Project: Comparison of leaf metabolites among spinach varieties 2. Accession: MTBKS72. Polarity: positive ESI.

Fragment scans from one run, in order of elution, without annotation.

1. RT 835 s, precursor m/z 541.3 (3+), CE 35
m=491.5 i=1666, m=509.9 i=610, m=525.8 i=992, m=680.3 i=541, m=736.8 i=10000, m=737.4 i=1102

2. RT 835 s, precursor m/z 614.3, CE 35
m=370.4 i=4248, m=448.5 i=2397, m=451.3 i=3672, m=507.8 i=2472, m=513.3 i=2886, m=521.7 i=3186, m=523.4 i=2759, m=539.8 i=4421, m=540.9 i=2480, m=581.4 i=4048,
m=584.5 i=3555, m=591.6 i=2810, m=596.1 i=10000, m=605.1 i=3928

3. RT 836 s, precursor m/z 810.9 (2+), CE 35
m=666.1 i=1004, m=679.8 i=2834, m=680.5 i=2388, m=722.7 i=1283, m=727.7 i=552, m=736.6 i=10000, m=737.5 i=968, m=788.1 i=1681, m=793.5 i=542, m=1065.5 i=933,
m=1164.6 i=1799, m=1165.6 i=1148, m=1221.6 i=656, m=1222.5 i=570

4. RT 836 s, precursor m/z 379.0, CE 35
m=310.1 i=3262, m=311.0 i=10000

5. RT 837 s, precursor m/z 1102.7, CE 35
m=485.3 i=2173, m=486.3 i=1438, m=607.3 i=784, m=647.3 i=3213, m=648.3 i=2131, m=665.3 i=10000, m=666.4 i=8110, m=892.4 i=1600, m=893.5 i=698, m=971.2 i=751,
m=1043.5 i=1290, m=1044.5 i=2333, m=1083.7 i=1855, m=1084.7 i=3447

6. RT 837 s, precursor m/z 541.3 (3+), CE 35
m=491.5 i=1639, m=498.0 i=367, m=510.1 i=958, m=525.9 i=601, m=680.3 i=334, m=736.8 i=10000, m=737.4 i=1176

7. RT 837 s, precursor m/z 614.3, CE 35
m=190.1 i=2151, m=369.2 i=4348, m=399.4 i=1671, m=401.4 i=2181, m=451.6 i=1863, m=452.4 i=4434, m=482.1 i=3391, m=534.2 i=2178, m=537.3 i=1658, m=539.5 i=4263,
m=577.2 i=1649, m=591.1 i=4429, m=596.5 i=10000, m=602.3 i=1893

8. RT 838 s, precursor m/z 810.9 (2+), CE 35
m=666.1 i=1693, m=680.0 i=5376, m=681.0 i=668, m=722.6 i=1108, m=736.6 i=10000, m=737.5 i=950, m=788.1 i=2081, m=793.3 i=919, m=994.4 i=547, m=1065.5 i=823,
m=1164.6 i=1953, m=1165.6 i=1080, m=1221.6 i=810, m=1222.6 i=577

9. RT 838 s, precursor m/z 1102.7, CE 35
m=339.3 i=850, m=485.3 i=1125, m=486.4 i=1802, m=607.3 i=891, m=647.3 i=1970, m=648.3 i=2715, m=665.3 i=6938, m=666.4 i=10000, m=892.5 i=1016, m=893.5 i=698,
m=971.3 i=809, m=1044.4 i=3831, m=1083.7 i=737, m=1084.5 i=4524

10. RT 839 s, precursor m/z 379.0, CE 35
m=310.0 i=3701, m=311.0 i=10000

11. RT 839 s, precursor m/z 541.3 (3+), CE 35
m=491.6 i=1379, m=498.0 i=429, m=510.0 i=662, m=526.0 i=427, m=736.9 i=10000

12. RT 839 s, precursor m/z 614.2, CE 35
m=199.2 i=1367, m=450.5 i=2125, m=451.3 i=4568, m=452.2 i=1646, m=519.7 i=3538, m=531.5 i=2059, m=539.6 i=2119, m=567.4 i=2098, m=581.5 i=1476, m=582.6 i=2064,
m=587.6 i=2585, m=596.1 i=10000, m=597.2 i=6025, m=605.0 i=2079

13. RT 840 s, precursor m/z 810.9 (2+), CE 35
m=665.9 i=1604, m=680.1 i=8130, m=681.0 i=761, m=722.5 i=1681, m=723.2 i=804, m=727.8 i=925, m=736.3 i=10000, m=737.1 i=7476, m=788.1 i=3306, m=793.6 i=1110,
m=1065.5 i=1243, m=1164.6 i=2732, m=1165.7 i=1891, m=1221.5 i=1553

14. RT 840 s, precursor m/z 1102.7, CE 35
m=339.2 i=864, m=485.4 i=2120, m=486.3 i=1714, m=607.4 i=959, m=647.4 i=2389, m=648.4 i=3167, m=665.3 i=7349, m=666.4 i=10000, m=892.4 i=1786, m=893.5 i=749,
m=971.5 i=851, m=1044.3 i=2759, m=1083.8 i=731, m=1084.7 i=4736

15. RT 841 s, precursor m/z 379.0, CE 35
m=310.0 i=2954, m=311.0 i=10000

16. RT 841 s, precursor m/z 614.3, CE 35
m=251.3 i=1283, m=397.8 i=1190, m=399.3 i=1353, m=400.5 i=1144, m=439.2 i=1128, m=452.2 i=1766, m=456.3 i=1010, m=468.9 i=1257, m=530.1 i=1660, m=539.8 i=1145,
m=541.4 i=1393, m=567.0 i=2419, m=596.1 i=5825, m=597.0 i=10000

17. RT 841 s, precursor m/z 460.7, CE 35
m=232.3 i=2798, m=247.2 i=2103, m=248.3 i=1455, m=312.3 i=1982, m=313.3 i=10000, m=327.7 i=1664, m=328.3 i=2285, m=379.7 i=1686, m=397.3 i=2937, m=405.2 i=3335,
m=414.6 i=2479, m=442.2 i=2474, m=443.0 i=3918, m=452.1 i=2583

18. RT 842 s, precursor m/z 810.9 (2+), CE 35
m=666.1 i=953, m=679.8 i=2878, m=680.5 i=2433, m=722.7 i=1521, m=728.0 i=683, m=736.6 i=10000, m=737.4 i=714, m=788.1 i=1847, m=793.6 i=532, m=1065.4 i=775,
m=1164.5 i=1576, m=1165.6 i=933, m=1221.5 i=594, m=1222.6 i=696

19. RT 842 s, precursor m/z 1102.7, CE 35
m=339.2 i=865, m=485.3 i=1984, m=486.3 i=2036, m=607.4 i=942, m=608.5 i=911, m=647.4 i=2297, m=648.4 i=2930, m=665.3 i=10000, m=666.3 i=9824, m=892.4 i=1277,
m=893.4 i=970, m=1043.7 i=1256, m=1044.5 i=2874, m=1084.6 i=4597

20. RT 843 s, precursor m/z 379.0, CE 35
m=310.0 i=2925, m=311.0 i=10000

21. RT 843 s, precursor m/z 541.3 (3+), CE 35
m=491.6 i=1180, m=498.1 i=410, m=510.1 i=944, m=525.8 i=530, m=680.5 i=467, m=736.9 i=10000

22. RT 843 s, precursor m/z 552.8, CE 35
m=325.4 i=4751, m=405.9 i=3696, m=451.7 i=3665, m=457.2 i=6284, m=467.8 i=6045, m=473.6 i=3408, m=481.4 i=5703, m=490.1 i=5410, m=495.6 i=6440, m=528.1 i=8101,
m=529.5 i=5142, m=533.1 i=4011, m=534.0 i=10000, m=536.0 i=3381

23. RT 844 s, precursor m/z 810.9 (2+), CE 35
m=666.0 i=1155, m=680.1 i=5078, m=722.6 i=1421, m=728.0 i=663, m=736.6 i=10000, m=737.5 i=911, m=788.1 i=2334, m=793.3 i=887, m=994.4 i=562, m=1065.5 i=801,
m=1164.6 i=1909, m=1165.5 i=1447, m=1221.6 i=754, m=1222.7 i=513

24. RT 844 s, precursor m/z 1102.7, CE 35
m=485.5 i=1497, m=486.3 i=1624, m=607.6 i=525, m=608.2 i=1372, m=647.4 i=1945, m=648.3 i=2286, m=665.3 i=7607, m=666.3 i=10000, m=835.0 i=464, m=892.4 i=910,
m=971.4 i=625, m=989.6 i=526, m=1044.6 i=2196, m=1084.7 i=4009

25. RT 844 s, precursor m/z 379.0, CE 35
m=310.0 i=3069, m=311.0 i=10000

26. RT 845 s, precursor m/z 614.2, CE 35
m=343.3 i=1943, m=400.4 i=2791, m=401.2 i=2629, m=402.4 i=2070, m=449.7 i=1765, m=450.4 i=2969, m=452.5 i=2854, m=538.3 i=2202, m=558.4 i=3555, m=560.1 i=2532,
m=567.5 i=3752, m=569.5 i=2866, m=582.7 i=3008, m=596.9 i=10000

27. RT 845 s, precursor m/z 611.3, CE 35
m=195.1 i=1505, m=196.2 i=737, m=366.3 i=1194, m=369.3 i=776, m=397.3 i=4556, m=398.3 i=10000, m=399.3 i=2146, m=436.2 i=691, m=437.3 i=1329, m=448.2 i=4482,
m=449.2 i=9868, m=450.3 i=1991, m=578.3 i=3035, m=579.3 i=1040

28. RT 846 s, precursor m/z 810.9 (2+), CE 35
m=666.0 i=1318, m=680.1 i=5283, m=722.7 i=1230, m=736.6 i=10000, m=737.5 i=1175, m=788.1 i=2054, m=793.8 i=591, m=801.6 i=512, m=994.5 i=471, m=1065.5 i=668,
m=1164.5 i=1556, m=1165.4 i=1071, m=1221.6 i=631, m=1222.7 i=500

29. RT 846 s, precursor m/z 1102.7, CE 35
m=339.2 i=912, m=485.3 i=1832, m=486.3 i=2189, m=607.4 i=1089, m=608.3 i=997, m=647.3 i=2827, m=648.3 i=2627, m=665.3 i=10000, m=666.3 i=9453, m=892.3 i=1121,
m=1043.5 i=1267, m=1044.6 i=2405, m=1083.8 i=2104, m=1084.7 i=3767

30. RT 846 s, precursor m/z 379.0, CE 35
m=310.0 i=4397, m=311.0 i=10000

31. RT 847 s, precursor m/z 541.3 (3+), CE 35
m=482.3 i=453, m=491.6 i=1476, m=498.1 i=579, m=509.9 i=1627, m=526.0 i=642, m=680.2 i=447, m=736.8 i=10000, m=737.5 i=1298

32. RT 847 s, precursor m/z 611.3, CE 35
m=195.1 i=1305, m=236.2 i=739, m=366.3 i=1339, m=369.3 i=1049, m=397.3 i=4402, m=398.3 i=9868, m=399.3 i=2554, m=436.2 i=721, m=437.2 i=1603, m=448.4 i=4319,
m=449.3 i=10000, m=450.4 i=2651, m=578.3 i=3103, m=579.4 i=1238

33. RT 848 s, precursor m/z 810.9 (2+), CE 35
m=666.1 i=2776, m=679.9 i=5308, m=680.5 i=4690, m=722.7 i=2046, m=727.9 i=893, m=736.4 i=10000, m=737.0 i=7144, m=788.1 i=2681, m=793.1 i=1342, m=994.4 i=767,
m=1065.4 i=1343, m=1164.6 i=2664, m=1165.6 i=1554, m=1221.6 i=1186

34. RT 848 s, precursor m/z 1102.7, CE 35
m=339.2 i=898, m=485.4 i=2194, m=486.4 i=2153, m=607.5 i=1154, m=647.3 i=2913, m=648.3 i=2666, m=665.4 i=10000, m=666.3 i=7695, m=892.6 i=1240, m=893.4 i=856,
m=1043.8 i=1533, m=1044.5 i=1469, m=1083.5 i=1548, m=1084.6 i=3721

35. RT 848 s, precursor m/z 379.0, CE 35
m=310.0 i=2976, m=311.0 i=10000

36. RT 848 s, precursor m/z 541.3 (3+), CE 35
m=491.6 i=1134, m=498.2 i=390, m=509.9 i=1375, m=525.9 i=464, m=680.3 i=450, m=736.9 i=10000

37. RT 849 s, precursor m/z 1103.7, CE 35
m=339.2 i=1254, m=485.3 i=1355, m=486.3 i=2103, m=487.3 i=1545, m=505.1 i=1171, m=608.3 i=1237, m=647.5 i=993, m=648.3 i=3367, m=649.3 i=3069, m=665.5 i=4893,
m=666.4 i=10000, m=667.3 i=9604, m=1045.5 i=2996, m=1085.6 i=5605

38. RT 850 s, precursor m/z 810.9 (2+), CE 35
m=665.9 i=1512, m=680.1 i=9517, m=681.0 i=1240, m=722.4 i=1162, m=723.0 i=1032, m=727.7 i=892, m=736.3 i=10000, m=737.0 i=8481, m=788.1 i=3213, m=792.8 i=972,
m=1065.5 i=1407, m=1164.5 i=3459, m=1165.5 i=1632, m=1221.7 i=935

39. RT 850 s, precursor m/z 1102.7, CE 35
m=339.2 i=771, m=485.3 i=2534, m=486.3 i=1754, m=607.4 i=1633, m=608.4 i=837, m=647.3 i=1473, m=648.3 i=2700, m=665.2 i=8770, m=666.3 i=10000, m=892.5 i=931,
m=1043.7 i=934, m=1044.5 i=3135, m=1084.1 i=1863, m=1084.8 i=4839

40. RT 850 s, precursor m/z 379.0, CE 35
m=310.0 i=3511, m=311.0 i=10000

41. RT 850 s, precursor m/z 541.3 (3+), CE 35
m=491.6 i=1488, m=509.7 i=931, m=525.9 i=414, m=680.3 i=458, m=736.4 i=1726, m=737.0 i=10000

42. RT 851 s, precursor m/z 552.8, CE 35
m=324.3 i=2705, m=359.8 i=2393, m=451.5 i=2947, m=457.2 i=8301, m=460.7 i=3149, m=466.7 i=3601, m=481.2 i=2316, m=496.2 i=4937, m=498.3 i=2659, m=504.7 i=3669,
m=524.1 i=2861, m=527.7 i=2471, m=533.1 i=3477, m=541.6 i=10000

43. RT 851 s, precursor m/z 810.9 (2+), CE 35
m=665.8 i=611, m=666.6 i=615, m=680.1 i=5376, m=722.5 i=971, m=723.2 i=691, m=727.7 i=577, m=736.6 i=10000, m=737.5 i=760, m=788.1 i=2607, m=793.6 i=864,
m=1065.4 i=873, m=1164.6 i=1912, m=1165.5 i=1016, m=1221.5 i=845

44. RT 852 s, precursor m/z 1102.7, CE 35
m=339.2 i=690, m=485.4 i=1904, m=486.4 i=2217, m=487.3 i=737, m=607.4 i=895, m=647.3 i=3049, m=648.3 i=2417, m=665.3 i=10000, m=666.3 i=7754, m=892.4 i=1221,
m=1043.6 i=843, m=1044.6 i=2131, m=1083.5 i=1349, m=1084.7 i=3904

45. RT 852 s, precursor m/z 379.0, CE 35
m=310.0 i=2966, m=311.0 i=10000

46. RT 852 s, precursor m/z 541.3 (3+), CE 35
m=491.6 i=1373, m=498.0 i=435, m=509.9 i=848, m=525.8 i=577, m=680.1 i=373, m=736.8 i=10000, m=737.5 i=1536

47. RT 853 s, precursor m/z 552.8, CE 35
m=324.1 i=4744, m=325.0 i=4441, m=439.0 i=4575, m=443.3 i=3149, m=457.1 i=4729, m=460.8 i=4326, m=468.1 i=3784, m=473.7 i=6592, m=489.1 i=3083, m=529.6 i=5586,
m=533.8 i=10000, m=537.3 i=3218, m=541.6 i=6138, m=543.7 i=6533

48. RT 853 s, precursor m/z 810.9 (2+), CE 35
m=665.9 i=959, m=666.6 i=594, m=680.1 i=4646, m=722.5 i=1239, m=727.8 i=606, m=736.6 i=10000, m=737.5 i=1670, m=788.1 i=1710, m=793.1 i=599, m=1065.5 i=673,
m=1066.5 i=527, m=1164.6 i=1885, m=1165.6 i=841, m=1221.7 i=679

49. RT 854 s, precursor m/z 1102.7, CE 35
m=485.2 i=2126, m=486.2 i=1753, m=607.3 i=1364, m=608.3 i=989, m=647.4 i=2483, m=648.5 i=2418, m=665.3 i=10000, m=666.3 i=8276, m=891.6 i=784, m=892.4 i=1298,
m=1043.3 i=839, m=1044.5 i=1959, m=1083.5 i=1637, m=1084.7 i=3086

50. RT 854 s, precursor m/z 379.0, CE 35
m=310.0 i=3362, m=311.0 i=10000

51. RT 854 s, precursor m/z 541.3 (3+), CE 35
m=491.6 i=795, m=509.9 i=908, m=525.7 i=476, m=680.2 i=301, m=736.7 i=10000, m=737.4 i=1166

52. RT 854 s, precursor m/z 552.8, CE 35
m=324.2 i=9160, m=325.3 i=7632, m=412.2 i=4421, m=425.6 i=4424, m=438.9 i=6729, m=461.1 i=7168, m=468.3 i=7646, m=473.9 i=6812, m=481.0 i=8047, m=495.0 i=5371,
m=527.5 i=6040, m=535.3 i=4446, m=539.2 i=7178, m=541.7 i=10000

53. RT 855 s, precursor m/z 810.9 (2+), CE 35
m=665.8 i=1257, m=666.5 i=958, m=680.0 i=8623, m=722.6 i=1929, m=736.4 i=10000, m=737.0 i=8101, m=788.1 i=3127, m=793.2 i=1497, m=801.7 i=742, m=1065.4 i=1165,
m=1066.4 i=777, m=1164.6 i=2886, m=1165.5 i=1454, m=1221.6 i=1351

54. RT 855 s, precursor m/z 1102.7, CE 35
m=485.3 i=2300, m=486.3 i=1720, m=504.2 i=691, m=607.3 i=1023, m=647.3 i=2336, m=648.3 i=2262, m=665.3 i=10000, m=666.3 i=6748, m=891.3 i=729, m=892.5 i=1251,
m=1043.5 i=765, m=1044.5 i=1262, m=1083.5 i=1180, m=1084.7 i=3225

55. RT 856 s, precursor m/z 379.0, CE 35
m=310.0 i=2734, m=311.0 i=10000

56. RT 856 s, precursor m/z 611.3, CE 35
m=195.1 i=1322, m=366.3 i=1329, m=368.3 i=702, m=369.3 i=1034, m=397.3 i=4326, m=398.3 i=10000, m=399.5 i=1464, m=436.2 i=716, m=437.2 i=1517, m=448.2 i=4014,
m=449.2 i=9746, m=450.3 i=1814, m=578.3 i=3298, m=579.3 i=682

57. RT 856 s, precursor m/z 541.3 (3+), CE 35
m=491.5 i=1534, m=498.4 i=426, m=509.8 i=1465, m=525.8 i=1193, m=680.4 i=652, m=736.5 i=3313, m=737.1 i=10000

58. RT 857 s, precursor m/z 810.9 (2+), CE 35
m=666.0 i=1247, m=680.2 i=4761, m=722.6 i=1335, m=727.8 i=458, m=736.6 i=10000, m=737.5 i=1143, m=788.1 i=1498, m=792.9 i=490, m=801.7 i=470, m=1065.5 i=735,
m=1066.5 i=392, m=1164.6 i=1903, m=1165.6 i=818, m=1221.6 i=783

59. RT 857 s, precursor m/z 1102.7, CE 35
m=339.2 i=805, m=485.3 i=2183, m=486.3 i=1833, m=607.3 i=1237, m=647.3 i=2910, m=648.3 i=3037, m=665.3 i=7983, m=666.4 i=10000, m=892.5 i=1120, m=970.9 i=735,
m=989.6 i=871, m=1044.5 i=2781, m=1083.9 i=807, m=1084.7 i=3418

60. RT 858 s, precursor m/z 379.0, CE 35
m=310.0 i=2883, m=311.0 i=10000

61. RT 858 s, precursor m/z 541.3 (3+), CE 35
m=491.5 i=1141, m=509.9 i=993, m=525.9 i=472, m=680.3 i=499, m=736.8 i=10000, m=737.4 i=1002

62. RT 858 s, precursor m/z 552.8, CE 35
m=324.3 i=4229, m=426.2 i=4524, m=445.6 i=2052, m=457.2 i=4060, m=481.3 i=6025, m=488.7 i=1963, m=489.9 i=5615, m=494.8 i=2036, m=510.2 i=2136, m=520.3 i=1897,
m=527.5 i=10000, m=533.5 i=3335, m=538.1 i=2203, m=539.2 i=2081

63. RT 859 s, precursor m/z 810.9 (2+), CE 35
m=666.1 i=1106, m=680.1 i=5356, m=722.7 i=1624, m=728.0 i=678, m=736.6 i=10000, m=737.4 i=1257, m=788.2 i=1832, m=793.2 i=1313, m=801.7 i=576, m=1065.5 i=723,
m=1164.5 i=1643, m=1165.5 i=1304, m=1221.5 i=877, m=1222.6 i=472

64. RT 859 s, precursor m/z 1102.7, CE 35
m=485.3 i=2532, m=486.3 i=2302, m=607.3 i=1003, m=608.4 i=861, m=647.4 i=2986, m=648.4 i=3320, m=665.4 i=8208, m=666.3 i=10000, m=892.4 i=933, m=893.5 i=1021,
m=1043.8 i=1185, m=1044.4 i=2651, m=1083.6 i=1316, m=1084.7 i=4717

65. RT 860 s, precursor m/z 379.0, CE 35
m=310.0 i=2947, m=311.0 i=10000

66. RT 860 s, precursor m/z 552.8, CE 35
m=324.3 i=4758, m=325.2 i=4922, m=407.5 i=2417, m=457.2 i=6138, m=481.4 i=2546, m=495.2 i=2754, m=496.1 i=5806, m=501.0 i=4253, m=527.9 i=2839, m=533.7 i=10000,
m=538.3 i=3237, m=541.7 i=6978, m=542.4 i=5625, m=543.4 i=2585

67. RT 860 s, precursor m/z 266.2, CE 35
m=166.1 i=1759, m=167.1 i=696, m=174.1 i=1060, m=202.1 i=8726, m=203.2 i=795, m=207.2 i=764, m=230.0 i=577, m=234.1 i=792, m=238.0 i=10000, m=248.2 i=1305,
m=249.1 i=8691, m=250.4 i=615, m=256.6 i=1399, m=258.3 i=1035

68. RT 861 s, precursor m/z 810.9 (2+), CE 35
m=666.1 i=1196, m=680.1 i=4619, m=681.0 i=523, m=722.7 i=1434, m=736.6 i=10000, m=737.5 i=993, m=787.9 i=934, m=788.6 i=860, m=793.2 i=717, m=994.4 i=428,
m=1065.6 i=785, m=1164.5 i=1541, m=1165.5 i=892, m=1221.6 i=784

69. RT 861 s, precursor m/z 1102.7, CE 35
m=339.3 i=953, m=485.3 i=1827, m=486.4 i=1595, m=607.3 i=829, m=647.3 i=2510, m=648.3 i=3125, m=665.3 i=10000, m=666.4 i=7676, m=892.5 i=829, m=893.5 i=782,
m=1043.4 i=862, m=1044.3 i=2130, m=1083.6 i=1384, m=1084.5 i=3279

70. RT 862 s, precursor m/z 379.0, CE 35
m=310.2 i=4363, m=311.0 i=10000

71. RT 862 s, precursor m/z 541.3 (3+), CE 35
m=482.2 i=320, m=491.7 i=1604, m=498.1 i=497, m=510.0 i=941, m=526.0 i=1244, m=680.3 i=497, m=736.8 i=10000, m=737.5 i=1268

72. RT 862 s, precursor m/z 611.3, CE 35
m=195.1 i=1467, m=236.2 i=816, m=365.3 i=710, m=366.3 i=1295, m=369.2 i=1060, m=397.3 i=4258, m=398.3 i=9775, m=399.4 i=1860, m=437.2 i=1418, m=448.3 i=4475,
m=449.3 i=10000, m=450.4 i=2170, m=578.3 i=3403, m=579.3 i=1077

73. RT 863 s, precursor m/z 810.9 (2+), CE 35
m=665.9 i=981, m=666.5 i=676, m=680.0 i=5024, m=680.9 i=454, m=722.6 i=1305, m=736.6 i=10000, m=737.4 i=1185, m=787.9 i=1057, m=788.6 i=1102, m=793.2 i=723,
m=1065.5 i=820, m=1164.5 i=1685, m=1165.6 i=930, m=1221.6 i=801

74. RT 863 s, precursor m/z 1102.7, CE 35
m=485.3 i=1783, m=486.3 i=2168, m=487.3 i=657, m=647.4 i=2625, m=648.4 i=2424, m=665.3 i=6797, m=666.3 i=10000, m=891.4 i=544, m=892.5 i=920, m=893.4 i=649,
m=971.4 i=1230, m=989.6 i=562, m=1044.3 i=3828, m=1084.6 i=4165

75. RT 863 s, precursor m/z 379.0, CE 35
m=310.0 i=3025, m=311.0 i=10000

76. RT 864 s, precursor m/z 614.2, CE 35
m=400.2 i=2549, m=440.1 i=2791, m=449.4 i=3228, m=450.2 i=2551, m=452.1 i=10000, m=531.5 i=2695, m=539.3 i=3689, m=567.5 i=4043, m=581.4 i=3254, m=591.5 i=2764,
m=596.3 i=4651, m=597.0 i=3806, m=605.0 i=2856, m=605.7 i=9766

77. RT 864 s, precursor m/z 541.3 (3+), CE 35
m=491.6 i=1493, m=498.1 i=413, m=509.9 i=840, m=525.8 i=542, m=736.9 i=10000

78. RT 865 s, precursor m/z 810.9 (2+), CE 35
m=666.1 i=1205, m=680.1 i=4683, m=722.6 i=1337, m=727.7 i=502, m=736.6 i=10000, m=737.5 i=818, m=788.1 i=1765, m=793.2 i=892, m=994.4 i=414, m=1065.5 i=795,
m=1164.6 i=1591, m=1165.5 i=919, m=1221.5 i=587, m=1222.6 i=452

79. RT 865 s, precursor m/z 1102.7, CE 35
m=485.3 i=1287, m=486.4 i=1675, m=487.3 i=800, m=607.4 i=735, m=608.4 i=1033, m=647.3 i=2490, m=648.3 i=2472, m=665.3 i=6450, m=666.4 i=10000, m=892.5 i=821,
m=893.5 i=891, m=1044.0 i=909, m=1044.6 i=2050, m=1084.6 i=4775

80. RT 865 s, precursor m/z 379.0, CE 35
m=310.0 i=3259, m=311.0 i=10000

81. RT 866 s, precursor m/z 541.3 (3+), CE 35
m=491.6 i=1498, m=509.9 i=1074, m=525.9 i=778, m=680.2 i=571, m=736.8 i=10000, m=737.4 i=612

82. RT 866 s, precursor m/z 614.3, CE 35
m=399.2 i=3015, m=401.4 i=2041, m=448.2 i=2124, m=451.4 i=3774, m=525.2 i=3296, m=539.5 i=2178, m=563.8 i=2759, m=582.8 i=2683, m=591.9 i=2749, m=592.6 i=2266,
m=596.6 i=10000, m=597.4 i=6187, m=600.9 i=7837, m=605.9 i=9424

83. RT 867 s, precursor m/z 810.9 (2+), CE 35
m=666.0 i=1475, m=666.7 i=971, m=679.9 i=4778, m=680.5 i=3394, m=722.6 i=1708, m=727.8 i=1050, m=736.3 i=10000, m=737.0 i=9385, m=788.1 i=3416, m=793.2 i=1115,
m=1065.5 i=1415, m=1164.5 i=2896, m=1165.6 i=1642, m=1221.5 i=1061

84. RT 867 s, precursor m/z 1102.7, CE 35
m=339.3 i=907, m=485.3 i=2328, m=486.3 i=2318, m=608.4 i=1182, m=647.3 i=3318, m=648.4 i=3071, m=665.3 i=9673, m=666.4 i=10000, m=892.3 i=1528, m=971.6 i=834,
m=989.7 i=867, m=1043.7 i=1106, m=1044.6 i=2805, m=1084.7 i=4890

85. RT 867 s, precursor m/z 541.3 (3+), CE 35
m=491.6 i=1102, m=509.8 i=920, m=525.8 i=753, m=680.3 i=479, m=736.9 i=10000

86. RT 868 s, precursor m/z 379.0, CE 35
m=310.0 i=2866, m=311.0 i=10000

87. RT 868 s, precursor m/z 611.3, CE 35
m=195.1 i=1362, m=236.1 i=627, m=366.3 i=1128, m=368.2 i=626, m=369.3 i=1082, m=397.3 i=3889, m=398.3 i=9365, m=399.3 i=1688, m=437.2 i=1425, m=448.2 i=4026,
m=449.2 i=10000, m=450.2 i=1656, m=578.3 i=3333, m=579.3 i=762

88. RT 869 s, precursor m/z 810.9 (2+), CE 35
m=666.1 i=1742, m=679.9 i=4229, m=680.5 i=3728, m=722.6 i=2053, m=727.7 i=719, m=736.3 i=10000, m=737.0 i=7637, m=788.2 i=2568, m=793.6 i=1157, m=1065.5 i=1044,
m=1066.5 i=782, m=1164.5 i=2737, m=1165.6 i=1214, m=1221.6 i=1039

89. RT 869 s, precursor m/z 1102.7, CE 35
m=485.3 i=1594, m=486.4 i=1836, m=607.3 i=1194, m=608.4 i=856, m=647.3 i=2484, m=648.4 i=3694, m=665.3 i=10000, m=666.4 i=9619, m=892.4 i=1554, m=893.5 i=1243,
m=1043.5 i=929, m=1044.4 i=2236, m=1083.9 i=814, m=1084.6 i=4583

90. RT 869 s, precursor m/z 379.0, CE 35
m=310.0 i=3035, m=311.0 i=10000

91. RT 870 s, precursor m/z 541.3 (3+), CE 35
m=491.5 i=1093, m=510.0 i=723, m=526.0 i=533, m=680.2 i=610, m=736.8 i=10000, m=737.4 i=1406
